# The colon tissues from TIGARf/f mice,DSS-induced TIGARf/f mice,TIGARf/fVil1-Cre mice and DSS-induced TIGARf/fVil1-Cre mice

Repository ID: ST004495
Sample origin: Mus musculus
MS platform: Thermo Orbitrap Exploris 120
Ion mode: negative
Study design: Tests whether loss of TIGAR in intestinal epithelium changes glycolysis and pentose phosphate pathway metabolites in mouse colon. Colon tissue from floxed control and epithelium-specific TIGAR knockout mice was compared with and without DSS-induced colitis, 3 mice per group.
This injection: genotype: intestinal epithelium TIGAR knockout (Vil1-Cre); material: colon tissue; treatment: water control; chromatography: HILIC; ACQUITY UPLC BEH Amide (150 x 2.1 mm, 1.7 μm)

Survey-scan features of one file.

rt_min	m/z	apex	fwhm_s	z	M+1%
6.07	202.0788	5.1e6	3	1	10
6.07	985.0082	1.4e6	4	1	24
6.07	203.0870	1.4e6	3	-	-
6.08	903.0054	1.5e6	4	-	-
6.11	143.9914	2.3e6	6	-	-
6.12	221.0307	1.7e6	4	-	-
6.12	119.0170	1.1e6	8	1	5
6.13	134.0473	1.8e6	5	1	7
6.16	85.0043	1.3e6	19	-	-
6.22	146.9660	5.2e6	17	-	-
6.37	88.0404	1.9e6	1	1	6
6.41	215.0398	2.2e6	4	-	-
6.41	212.0653	1.3e6	5	-	-
6.42	88.0404	4.9e7	2	1	0
6.42	130.0622	8.7e6	2	1	4
6.42	283.1137	8.1e6	3	1	9
6.42	89.0437	1.6e6	2	1	14
6.44	436.1647	1.3e6	3	1	15
6.46	245.0432	3.3e6	2	1	7
6.69	74.0247	2.9e6	1	-	-
6.69	146.9660	5.9e6	23	1	0
6.70	74.0248	3.0e6	4	1	2
6.86	242.0799	8.2e7	3	1	8
6.86	316.1167	5.0e7	2	1	12
6.86	573.2195	6.0e6	2	1	19
6.86	299.1014	3.4e6	2	1	10
6.86	830.3223	1.7e6	2	1	32
6.86	128.0354	1.6e6	1	1	8
6.86	398.1193	1.3e6	3	1	17
6.86	319.0912	1.2e6	3	1	10
6.86	145.0619	3.0e7	3	1	6
6.86	127.0514	5.5e6	3	1	6
6.86	402.1643	4.4e6	3	1	15
6.87	313.1131	5.7e6	3	-	-
6.89	230.0395	5.7e6	5	1	6
6.91	73.0295	1.6e6	1	-	-
6.92	73.0295	9.5e6	1	1	3
6.92	101.0244	1.4e6	2	1	5
6.93	117.0194	2.6e7	2	1	4
6.93	99.0088	1.6e6	2	1	5
6.94	73.0295	9.5e6	2	1	3
6.98	104.0353	1.9e6	2	1	3
6.99	179.0561	6.4e7	2	1	7
6.99	239.0773	1.1e7	2	1	9
6.99	161.0456	7.1e6	2	1	7
6.99	215.0328	2.9e6	2	1	7
6.99	87.0089	1.5e6	2	1	3
6.99	217.0030	1.9e6	319	-	-
7.00	182.0224	2.0e6	3	1	5
7.00	104.0354	1.6e6	2	-	-
7.00	87.0088	1.6e6	3	-	-
7.01	73.0295	5.4e6	2	-	-
7.08	214.0486	3.1e7	2	1	6
7.08	299.0262	1.5e6	2	1	5
7.08	451.0862	1.2e6	2	1	11
7.08	296.0517	1.1e6	3	1	8
7.09	388.1092	1.3e6	2	1	16
7.10	71.0139	1.8e6	1	1	4
7.11	115.0037	2.1e6	2	1	5
7.21	141.0170	4.3e6	93	-	-
7.25	174.0408	3.7e6	2	1	8
7.28	146.9660	4.5e6	19	-	-
7.31	174.0407	1.2e6	2	1	8
7.32	102.0560	1.3e7	1	1	4
7.33	146.0459	1.1e8	2	1	6
7.33	128.0353	2.1e7	2	1	6
7.33	315.0810	9.6e6	3	1	11
7.33	337.0629	3.6e6	3	1	12
7.33	359.0442	2.4e6	4	1	13
7.33	528.0799	1.2e6	3	1	16
7.33	375.0182	1.2e6	4	1	15
7.33	168.0278	2.8e6	5	1	5
7.33	183.9707	1.6e6	3	-	-
7.35	231.0234	3.5e6	3	1	6
7.44	146.9660	4.5e6	26	1	0
7.50	132.0303	5.8e6	9	1	5
7.62	346.0552	2.3e6	14	1	11
7.79	606.0743	1.1e7	2	1	21
7.79	628.0562	2.1e6	2	1	21
7.80	662.1019	3.8e6	3	1	26
7.80	540.0537	3.4e6	3	1	18
7.85	333.0593	2.0e6	2	1	11
7.91	613.1400	1.5e6	2	1	24
7.92	133.0143	2.2e6	3	1	5
7.92	96.9601	4.6e6	4	-	-
7.92	194.9059	2.0e6	2	-	-
8.00	565.0478	4.9e6	2	1	18
8.00	445.0528	1.2e6	2	1	13
8.05	243.0275	1.2e6	11	-	-
8.06	78.9590	3.1e6	2	-	-
8.06	133.0143	1.9e6	4	1	5
8.68	168.0431	1.3e6	19	1	5
8.80	611.1444	7.8e6	4	1	25
8.80	305.0687	5.3e6	4	2	26
8.80	633.1265	1.7e6	4	1	25
9.59	141.0170	3.0e6	60	-	-
10.44	141.0170	2.8e6	97	-	-
11.31	146.9660	4.3e6	208	1	0
11.66	409.3107	6.5e6	3	1	31
12.38	384.9709	1.2e6	90	-	-
